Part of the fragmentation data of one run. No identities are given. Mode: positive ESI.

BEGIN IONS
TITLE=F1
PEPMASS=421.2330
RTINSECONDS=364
120.9638 57
141.0868 37
157.0940 57
203.0435 118
222.0597 59
228.2042 47
256.2372 55
265.2569 37
314.9696 37
321.1405 102
356.1881 35
378.1140 51
396.7265 57
419.1826 49
419.2821 39
421.2353 999
END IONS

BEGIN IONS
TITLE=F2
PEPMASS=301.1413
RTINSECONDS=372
123.1117 999
169.9493 657
178.0197 605
239.1799 710
246.2285 579
247.2333 605
265.2446 815
278.0369 473
282.2811 552
282.3380 684
283.2617 631
284.1833 657
299.1908 605
END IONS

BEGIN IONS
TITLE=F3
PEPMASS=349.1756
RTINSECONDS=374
123.1137 116
193.0746 68
246.0035 92
282.8574 62
289.1520 50
347.1513 71
347.2193 127
347.2474 86
347.3449 68
349.1797 999
END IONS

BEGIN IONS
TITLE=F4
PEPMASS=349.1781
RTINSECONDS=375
109.0577 62
121.0986 67
177.1046 42
181.0471 50
193.1445 67
223.1286 47
238.0660 55
258.8958 52
266.8090 40
267.1899 107
268.8248 67
297.2500 57
329.0080 80
344.4031 52
349.1776 999
END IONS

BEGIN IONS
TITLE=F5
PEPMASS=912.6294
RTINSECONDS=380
109.0982 198
242.8578 141
365.8208 109
460.7601 109
483.1107 109
488.9856 173
569.6669 160
652.8038 147
682.9522 115
760.8107 205
763.0478 115
774.3391 102
855.0536 134
869.5410 147
870.9124 102
899.0330 128
908.6681 109
908.8827 122
909.6609 134
910.5995 134
910.8995 128
912.6352 999
END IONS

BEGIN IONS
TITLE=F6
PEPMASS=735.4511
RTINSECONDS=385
113.0015 80
114.9612 44
140.0672 47
145.0232 55
219.0029 82
237.1020 49
261.1749 80
444.9354 49
453.0265 52
520.2864 102
591.5271 77
640.6610 58
642.4918 115
649.6040 63
669.9531 52
674.9627 52
689.4363 211
696.8220 58
724.9466 44
732.5547 110
733.3527 58
735.4504 999
END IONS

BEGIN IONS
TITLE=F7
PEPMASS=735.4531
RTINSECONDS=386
87.0456 149
143.1354 75
198.0861 65
199.0697 75
227.1173 106
243.0023 72
321.2032 112
365.1068 75
533.3342 72
541.0848 78
592.5004 62
640.1768 78
657.3240 87
668.3665 87
689.3793 87
689.4380 296
690.4520 149
713.0117 90
731.4910 62
732.5469 159
732.9539 106
735.4526 999
END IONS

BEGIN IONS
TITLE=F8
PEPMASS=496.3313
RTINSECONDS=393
74.9041 75
81.0285 46
109.0990 67
133.0823 72
165.1181 79
173.1030 60
177.1117 123
186.1245 84
233.1812 53
239.9013 70
251.0422 55
264.1795 53
277.0202 72
291.2042 63
302.0522 53
327.2018 48
404.9478 58
405.1415 48
417.2191 48
433.1658 72
437.1941 70
496.3282 999
END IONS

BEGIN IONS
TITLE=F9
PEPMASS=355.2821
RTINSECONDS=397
75.0272 51
85.0994 92
95.0124 58
131.0641 60
149.0810 72
163.0751 46
213.0770 42
251.2767 62
295.1169 37
295.2797 72
295.8828 53
296.2935 46
313.2880 148
314.2954 58
326.9174 88
331.3044 312
349.3132 99
350.3082 55
351.3398 62
355.2798 999
END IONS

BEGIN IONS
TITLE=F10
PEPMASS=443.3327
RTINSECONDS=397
177.1072 86
296.2879 57
351.2000 78
383.1848 49
424.3654 46
443.3338 999
END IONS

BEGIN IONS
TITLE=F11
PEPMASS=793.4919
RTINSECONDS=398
167.0858 63
184.0742 102
211.1110 56
240.0825 68
261.1756 56
309.1972 61
316.8909 84
449.9020 72
514.4968 49
674.3879 65
690.4257 58
735.4553 49
736.4139 51
747.4830 140
749.0150 47
749.3771 63
757.6517 47
789.5375 161
790.5342 58
790.5815 100
791.5505 51
793.4984 999
END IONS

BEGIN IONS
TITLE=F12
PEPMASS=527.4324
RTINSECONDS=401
89.0542 400
133.0819 619
173.0793 339
177.1049 439
195.1201 339
239.1540 339
250.1396 439
276.1514 459
327.2037 819
419.6732 439
446.9118 439
456.9906 599
460.8473 459
509.2079 559
509.3472 439
509.3866 439
509.4162 779
510.4084 339
524.3777 400
525.3475 739
525.8630 519
527.4335 999
END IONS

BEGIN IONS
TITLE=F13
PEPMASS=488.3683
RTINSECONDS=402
117.0924 133
218.9901 94
230.0941 194
231.0344 133
232.9437 128
233.1144 172
302.1462 94
307.0571 244
355.0936 155
375.2085 100
376.8433 89
409.0334 178
420.1808 128
444.1646 117
473.0070 211
475.2744 105
479.5775 105
479.7988 155
488.3665 999
END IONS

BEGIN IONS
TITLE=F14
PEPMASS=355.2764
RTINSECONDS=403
91.8670 714
99.1131 449
128.0937 877
129.0729 469
137.0548 326
150.0925 571
153.1292 571
175.1073 367
197.1719 571
207.1168 510
227.1306 489
313.2922 999
331.2221 530
331.3023 999
331.3874 326
331.8320 999
332.3101 979
332.3381 591
333.2957 489
339.3119 388
353.2866 673
END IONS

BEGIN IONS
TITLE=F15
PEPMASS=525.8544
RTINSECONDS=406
89.0569 240
133.0836 150
177.0866 210
177.1164 496
186.1245 210
210.9634 120
242.2918 188
258.9247 210
313.1976 180
328.2075 398
384.7147 203
401.8576 128
444.8404 143
509.4052 300
510.9269 128
518.5629 158
523.3461 150
523.3786 293
525.8541 999
END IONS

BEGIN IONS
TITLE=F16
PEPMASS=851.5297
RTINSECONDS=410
243.1537 93
269.8102 55
307.1663 75
326.0481 45
359.2721 110
406.7369 65
416.1402 53
429.9590 53
456.7556 70
465.2778 53
525.5403 78
542.4997 53
593.0305 48
714.8235 48
717.0969 50
747.4916 83
786.9567 53
805.5107 100
806.5411 63
833.1815 55
851.5333 999
END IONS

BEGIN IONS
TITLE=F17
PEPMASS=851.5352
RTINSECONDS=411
87.0453 168
118.0814 71
140.0691 56
203.1239 74
255.1651 54
258.1125 61
265.1408 59
365.2530 51
404.7168 54
469.2097 46
533.8985 61
575.3420 51
587.8879 51
679.9355 59
682.8483 56
805.5035 99
806.5226 48
807.5311 59
847.6684 64
848.5869 61
849.6265 71
851.5396 999
END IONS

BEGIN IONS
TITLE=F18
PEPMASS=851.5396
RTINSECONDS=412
87.0411 36
105.0559 48
145.0876 52
328.1447 40
362.8167 48
375.1519 66
415.2050 64
452.0928 46
560.7962 50
624.0156 42
764.5141 44
765.0614 34
803.4788 40
805.5241 149
806.5107 34
837.9873 36
847.5354 62
847.5922 127
848.5541 38
848.6041 36
848.9310 44
851.5312 999
END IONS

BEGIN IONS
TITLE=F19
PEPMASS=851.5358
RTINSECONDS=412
87.0442 80
181.9438 44
235.1341 60
243.2845 37
333.2047 31
337.1221 28
422.2556 29
498.1672 35
537.7468 28
538.0165 41
569.1996 31
575.1656 35
628.8172 38
722.5273 32
747.5100 60
805.5439 86
805.9479 38
837.4726 44
847.4875 38
847.5882 135
848.6117 51
851.5333 999
END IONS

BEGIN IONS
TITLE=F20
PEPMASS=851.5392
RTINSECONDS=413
180.0985 28
186.8922 34
204.1362 34
235.1584 37
316.7649 38
365.1707 31
423.0371 27
617.8645 34
629.2139 37
690.9734 42
805.5394 65
806.5083 56
806.5469 41
811.9343 31
829.9995 27
837.5680 25
847.5112 30
847.5690 42
848.0201 44
848.5812 47
849.5056 30
851.5347 999
END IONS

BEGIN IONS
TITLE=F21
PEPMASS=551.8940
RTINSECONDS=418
81.0314 513
87.0442 261
117.0891 999
165.0921 162
186.1281 288
190.8997 279
215.0119 243
278.8267 144
300.2880 207
302.2217 459
305.2536 243
355.0767 288
384.7327 189
385.2883 162
433.2605 162
461.9722 216
463.9397 306
483.6736 315
513.1074 225
549.3041 153
549.4357 243
END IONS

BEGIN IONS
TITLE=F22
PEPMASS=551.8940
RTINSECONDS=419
101.0984 999
117.0909 624
215.1475 843
244.1448 531
268.0972 624
292.1797 780
300.8311 624
317.1188 562
317.8280 656
446.7090 656
496.0068 593
543.3894 843
END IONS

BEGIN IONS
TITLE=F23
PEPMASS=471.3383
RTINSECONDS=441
137.1148 999
177.1114 799
251.0510 340
293.9867 359
365.7077 639
384.7255 579
413.1138 599
437.2328 320
468.5483 479
469.2995 359
END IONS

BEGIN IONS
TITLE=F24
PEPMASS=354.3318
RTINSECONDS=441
75.0240 106
77.0035 154
111.0667 88
117.0736 130
131.0837 164
132.0899 100
135.0887 115
147.0835 76
149.0994 176
288.8885 97
295.2814 97
307.8144 88
310.3132 118
311.2208 70
313.2254 76
313.2914 475
331.3001 999
332.3040 127
333.3040 133
349.3132 115
350.3159 88
352.3940 94
END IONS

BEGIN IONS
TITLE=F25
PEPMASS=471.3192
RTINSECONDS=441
122.0661 85
208.9548 85
261.1295 62
273.9214 104
277.1370 59
339.8017 55
351.1575 81
365.7026 65
365.7271 72
471.3256 999
END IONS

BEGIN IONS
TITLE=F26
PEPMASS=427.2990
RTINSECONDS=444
79.0546 64
190.8986 64
247.1491 58
261.1773 48
374.0640 51
425.3102 61
427.3018 999
END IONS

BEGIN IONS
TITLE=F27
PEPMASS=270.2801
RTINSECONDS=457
85.1026 82
196.8813 81
212.1320 47
218.2040 32
251.2001 37
270.2816 999
END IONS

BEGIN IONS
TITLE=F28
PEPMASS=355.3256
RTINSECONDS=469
75.0268 217
76.0240 82
77.0050 94
95.0154 156
95.0818 82
98.0459 82
111.0619 109
112.1200 106
117.0753 188
121.0691 79
125.0772 79
129.0779 94
135.0730 82
136.0816 82
285.2616 94
313.2925 179
314.2979 132
331.3011 999
332.3064 144
339.3493 88
349.3083 115
355.3253 135
END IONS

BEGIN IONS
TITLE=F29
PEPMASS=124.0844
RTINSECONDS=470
83.0595 59
124.0867 999
END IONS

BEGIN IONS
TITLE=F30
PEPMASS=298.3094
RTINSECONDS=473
88.0756 110
103.0373 79
107.0889 79
116.1042 96
208.1786 55
298.3138 999
END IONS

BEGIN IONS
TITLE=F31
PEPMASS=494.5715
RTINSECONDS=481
81.0306 61
117.0853 82
133.0872 88
236.9162 111
238.1031 64
366.3025 82
388.7271 64
458.9771 58
473.4033 82
494.5649 999
END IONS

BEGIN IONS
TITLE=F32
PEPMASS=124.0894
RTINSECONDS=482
83.0586 51
124.0872 999
END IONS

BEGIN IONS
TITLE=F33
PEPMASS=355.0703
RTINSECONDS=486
75.0253 155
81.0686 75
83.0872 81
127.1496 86
129.0733 89
131.0695 63
131.0874 86
132.0915 63
133.0889 89
271.2444 63
285.0010 112
296.2851 72
313.2852 161
314.3068 83
315.3052 127
331.2984 999
331.8232 66
332.3032 141
333.3008 89
338.3494 101
353.2973 72
355.0701 236
END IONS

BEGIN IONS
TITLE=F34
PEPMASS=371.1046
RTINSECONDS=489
91.0590 288
92.0680 110
151.1434 85
197.0660 88
207.8510 113
223.0649 78
226.0768 85
250.9572 72
252.9622 91
266.9956 128
268.9697 88
268.9941 113
283.0336 97
285.0093 413
286.0104 119
303.0148 147
303.0350 116
334.1906 75
355.0725 999
356.0721 495
357.0652 294
358.0807 88
END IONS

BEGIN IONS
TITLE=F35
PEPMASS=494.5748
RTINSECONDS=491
126.0980 53
167.0331 66
237.2160 48
295.1600 45
299.2494 74
331.0519 64
405.3314 72
411.2621 53
492.5176 101
494.5721 999
END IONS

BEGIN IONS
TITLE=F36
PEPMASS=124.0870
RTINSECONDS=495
83.0597 115
124.0871 999
END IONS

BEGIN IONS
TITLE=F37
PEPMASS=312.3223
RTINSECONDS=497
88.0735 88
135.9840 131
141.1311 54
143.0723 68
163.1497 54
199.1461 71
271.9313 94
286.1234 105
312.3267 999
END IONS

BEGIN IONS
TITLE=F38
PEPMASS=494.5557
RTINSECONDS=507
177.1089 128
185.1350 90
191.1873 97
284.8230 135
291.2207 104
327.1304 73
333.1920 62
381.1636 66
387.9141 66
456.9181 55
467.3528 111
491.3800 104
492.5429 76
494.5619 999
END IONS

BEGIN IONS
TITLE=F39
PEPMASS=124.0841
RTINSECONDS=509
85.1793 48
124.0867 999
END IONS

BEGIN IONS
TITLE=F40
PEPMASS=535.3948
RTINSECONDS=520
87.0438 76
107.0829 95
117.0891 188
157.1024 100
166.1247 93
175.1308 71
186.1296 316
203.1324 95
233.1734 155
234.1765 97
235.1582 95
254.1574 81
282.2833 999
291.2287 114
300.3066 86
311.3212 74
329.1972 88
352.7384 88
360.2505 81
371.1035 176
475.2980 97
533.3438 86
END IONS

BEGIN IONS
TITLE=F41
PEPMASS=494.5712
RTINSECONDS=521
97.0652 65
101.0706 82
113.1367 79
121.0148 79
157.1259 65
175.1508 70
223.1208 56
246.1186 56
327.1982 73
337.2936 59
351.3697 53
359.1758 82
364.1814 56
421.8438 62
434.1662 53
467.5323 56
475.1385 84
491.3203 45
491.4184 113
492.3700 59
492.5143 121
494.5653 999
END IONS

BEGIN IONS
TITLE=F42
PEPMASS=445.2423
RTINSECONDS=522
178.0975 51
217.0983 73
221.1118 62
234.9641 59
265.0121 54
281.0526 43
286.1389 84
324.1887 62
359.0266 57
361.0247 51
368.8258 49
399.2454 186
428.1141 43
430.2825 59
431.1007 67
442.9191 43
443.2571 59
443.2997 313
443.3381 278
445.2392 999
END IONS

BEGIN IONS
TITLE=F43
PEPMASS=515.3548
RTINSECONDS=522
148.1352 88
164.9284 141
174.0657 65
176.0622 82
179.1037 85
256.2643 249
266.9956 69
283.2630 65
291.2187 82
308.8050 65
312.2951 72
373.1842 72
393.2335 82
397.2787 82
415.0315 59
477.8182 95
491.1808 82
512.5017 164
513.2808 52
513.3555 59
513.5053 102
515.3564 999
END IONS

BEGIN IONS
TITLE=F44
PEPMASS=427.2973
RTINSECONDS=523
123.1121 61
149.9010 67
155.1031 54
165.0960 67
239.0860 61
242.2742 58
295.2336 77
364.7985 51
382.3607 122
389.2914 74
427.2983 999
END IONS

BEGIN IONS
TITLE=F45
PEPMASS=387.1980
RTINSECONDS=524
218.0300 64
223.0641 67
225.0450 131
267.9994 99
283.1511 73
299.0532 108
339.3477 195
341.1947 117
369.2722 90
385.2578 236
387.1973 999
END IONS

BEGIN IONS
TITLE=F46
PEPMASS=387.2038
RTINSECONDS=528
188.1562 50
224.9944 81
231.0770 78
233.2244 65
283.2797 62
303.3059 53
304.3138 156
338.3359 56
339.3437 128
340.3521 96
341.1695 93
385.2050 78
385.2630 59
385.3891 75
387.1988 999
END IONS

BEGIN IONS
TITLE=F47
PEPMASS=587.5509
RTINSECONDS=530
82.9460 100
117.0892 100
184.0740 97
204.1518 110
220.9972 60
223.1343 117
228.9933 80
234.1742 67
245.9814 63
248.2050 84
281.9746 74
309.3336 60
315.2661 74
375.0534 63
496.6712 127
557.9987 137
565.3840 77
584.4904 110
585.3922 67
585.4304 207
585.5491 63
587.5437 999
END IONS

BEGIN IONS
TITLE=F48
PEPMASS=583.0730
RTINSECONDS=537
81.0306 510
87.0444 478
99.0808 847
117.0897 999
159.1404 380
187.1237 358
201.1822 348
207.0997 348
215.1404 380
282.2816 586
308.2980 358
310.3078 358
324.2874 673
383.3058 358
488.3433 348
496.8438 412
515.1192 402
537.5255 348
555.8779 348
557.9976 771
579.5458 445
581.2750 510
END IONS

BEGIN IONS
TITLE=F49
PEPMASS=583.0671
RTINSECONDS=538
146.1109 405
157.1028 999
175.1351 449
215.1495 594
229.1407 420
236.2483 536
259.2368 463
280.2680 970
302.2075 420
310.3122 420
312.2686 637
331.2711 405
467.2988 478
540.3958 449
555.3686 478
563.3674 434
563.4516 492
580.4126 796
581.2531 449
581.2828 492
581.5219 652
581.5626 449
END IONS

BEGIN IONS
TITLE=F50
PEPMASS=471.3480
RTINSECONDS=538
159.1019 966
167.9948 666
184.1326 732
185.1517 999
188.0347 666
193.1271 599
249.0669 599
251.1176 666
284.8203 533
305.2516 699
318.0515 533
320.8157 833
342.7619 666
385.1496 766
425.3275 599
426.3507 666
427.2612 833
463.9967 866
469.4393 533
469.4682 599
END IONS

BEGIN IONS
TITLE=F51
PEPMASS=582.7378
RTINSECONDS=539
81.0294 544
87.0453 365
99.0821 282
117.0890 785
157.1193 248
215.1430 717
244.1614 234
280.2639 503
282.2794 999
299.3040 365
302.6687 282
307.3079 255
310.3215 255
324.2919 358
487.3201 262
521.2905 269
522.1492 289
535.5186 551
559.4257 282
563.5543 289
579.3577 282
580.4244 248
END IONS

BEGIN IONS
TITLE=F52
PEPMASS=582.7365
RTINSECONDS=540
87.0442 604
118.0944 315
133.0949 324
176.1334 307
199.1635 315
215.1440 324
234.1801 412
240.8881 298
244.1682 473
251.9541 324
272.1818 412
282.2056 351
282.2816 999
291.2202 421
310.3111 535
324.2899 473
389.2558 298
447.3128 351
564.5686 315
578.6680 315
579.5589 797
580.5407 508
END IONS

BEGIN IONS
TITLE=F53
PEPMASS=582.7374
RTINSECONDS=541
81.0303 542
117.0881 284
119.0839 157
129.8746 193
135.0961 243
175.1358 294
186.1216 776
215.1488 167
234.1729 162
258.1636 284
273.1830 188
273.6942 162
282.2827 401
299.3077 238
313.2051 188
324.2924 426
327.3173 172
539.3105 208
563.5762 193
579.5475 999
580.3558 162
580.5425 609
END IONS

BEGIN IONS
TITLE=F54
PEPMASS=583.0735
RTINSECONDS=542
81.0297 759
87.0418 999
88.0456 340
115.0750 360
117.0875 350
175.1301 300
186.1201 559
199.0905 320
209.9117 310
233.1722 569
282.2779 649
295.2607 330
310.3189 400
325.2913 340
332.2180 360
389.2585 430
429.3118 340
505.3375 470
516.3411 310
563.5479 330
580.5078 410
580.5494 410
END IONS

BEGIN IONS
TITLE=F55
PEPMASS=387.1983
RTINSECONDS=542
95.0821 61
115.0930 56
119.0793 49
130.0815 68
167.1059 52
185.0573 42
207.0355 42
209.0057 61
223.0956 42
226.0483 82
276.7835 56
287.1484 66
295.1915 47
311.0513 73
327.9708 73
340.3492 52
341.1968 42
342.2218 49
350.8067 45
385.2583 235
385.2946 143
387.1967 999
END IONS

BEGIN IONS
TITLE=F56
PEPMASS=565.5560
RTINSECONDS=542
281.2955 134
282.2794 999
283.2826 160
299.3052 247
300.3073 51
309.3272 127
310.3110 880
311.3151 175
327.3364 190
328.3378 40
END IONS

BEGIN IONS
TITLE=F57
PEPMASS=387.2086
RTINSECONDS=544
80.9445 244
83.0842 232
135.1186 329
151.1402 402
168.0785 524
191.1861 378
223.0650 244
287.0860 353
338.3422 365
339.3438 365
341.1968 853
341.9302 280
343.3132 280
344.2336 256
370.3082 195
385.2541 743
385.2923 999
END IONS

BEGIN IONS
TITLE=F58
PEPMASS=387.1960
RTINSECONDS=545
119.0836 96
190.9068 48
207.2137 66
208.0247 70
226.1139 52
227.0164 42
249.2157 88
299.1425 44
311.0564 42
321.3323 54
322.3124 40
338.3450 106
339.3572 136
341.2024 90
342.1905 62
356.0727 46
368.9705 44
371.2269 48
385.2536 304
385.2964 56
385.3575 80
387.1972 999
END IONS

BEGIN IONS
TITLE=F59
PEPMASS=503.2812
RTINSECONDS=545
171.0153 54
179.0880 47
244.1690 52
297.2066 52
323.0996 47
333.0644 56
334.9356 42
343.1718 68
364.1768 52
376.2793 42
385.8285 59
409.1142 47
422.8435 59
430.1419 61
434.1238 47
460.7064 73
481.7712 75
482.9421 89
496.8488 56
501.2695 54
501.3393 169
503.2800 999
END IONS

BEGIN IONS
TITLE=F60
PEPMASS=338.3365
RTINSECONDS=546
97.1007 733
114.0937 511
119.0816 422
123.1159 755
153.0933 444
226.2176 578
233.0824 400
234.2266 489
240.2431 511
249.2600 511
268.3005 555
277.9708 999
278.3013 622
295.1931 466
303.3060 578
319.3011 555
321.0357 600
321.3207 555
324.8233 533
END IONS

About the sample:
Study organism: Homo sapiens
Acquired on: maXis
Study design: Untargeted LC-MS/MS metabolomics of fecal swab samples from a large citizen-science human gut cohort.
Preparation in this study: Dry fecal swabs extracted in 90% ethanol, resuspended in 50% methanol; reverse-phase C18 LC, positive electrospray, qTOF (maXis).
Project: AmericanGut3K dataset
